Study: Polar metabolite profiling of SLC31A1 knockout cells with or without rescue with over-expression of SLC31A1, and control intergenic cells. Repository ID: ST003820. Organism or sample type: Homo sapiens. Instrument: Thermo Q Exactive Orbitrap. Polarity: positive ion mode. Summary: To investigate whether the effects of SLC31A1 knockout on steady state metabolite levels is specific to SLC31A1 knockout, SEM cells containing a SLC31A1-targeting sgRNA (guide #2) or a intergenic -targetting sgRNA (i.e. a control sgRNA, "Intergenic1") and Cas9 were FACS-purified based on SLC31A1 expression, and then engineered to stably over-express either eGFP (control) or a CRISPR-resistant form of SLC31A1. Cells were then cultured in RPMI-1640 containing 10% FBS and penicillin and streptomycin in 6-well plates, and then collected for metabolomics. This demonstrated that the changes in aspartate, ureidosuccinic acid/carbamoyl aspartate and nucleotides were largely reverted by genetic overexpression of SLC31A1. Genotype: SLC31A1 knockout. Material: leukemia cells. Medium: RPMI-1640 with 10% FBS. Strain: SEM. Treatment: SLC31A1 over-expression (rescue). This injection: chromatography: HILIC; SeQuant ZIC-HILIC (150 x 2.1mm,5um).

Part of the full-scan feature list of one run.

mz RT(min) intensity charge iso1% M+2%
235.012 17.85 2.4e5 - - -
994.704 17.85 2.3e5 - - -
398.885 17.88 3.2e6 - - -
128.949 17.88 3.1e6 - - -
906.777 17.88 2.4e6 - - -
870.703 17.88 2.2e6 - - -
976.668 17.88 1.6e6 - - -
813.776 17.88 1.3e6 - - -
541.820 17.88 1.2e6 - - -
274.894 17.88 1.2e6 - - -
718.803 17.88 1.1e6 - - -
274.898 17.88 1.0e6 - - -
234.905 17.88 1.0e6 - - -
833.785 17.88 1.0e6 - - -
709.784 17.88 9.7e5 - - -
888.742 17.88 9.5e5 - - -
844.724 17.88 9.2e5 - - -
583.811 17.88 9.0e5 - - -
603.820 17.88 8.6e5 - - -
302.905 17.88 8.2e5 - - -
837.729 17.88 8.2e5 - - -
634.820 17.88 7.3e5 - - -
380.849 17.88 5.6e5 - - -
317.916 17.88 5.4e5 - - -
292.920 17.88 5.0e5 - - -
890.708 17.88 4.9e5 - - -
357.909 17.88 4.2e5 - - -
784.780 17.88 3.7e5 - - -
73.195 17.88 3.5e5 - - -
623.829 17.88 3.3e5 - - -
358.881 17.88 3.1e5 - - -
510.851 17.88 3.1e5 - - -
612.839 17.88 3.1e5 - - -
316.921 17.88 3.1e5 - - -
606.294 17.88 3.0e5 - - -
360.896 17.88 2.3e5 - - -
657.303 17.88 2.3e5 - - -
86.973 17.88 2.1e5 - - -
954.686 17.90 3.5e6 1 12 -
928.758 17.90 2.4e6 - - -
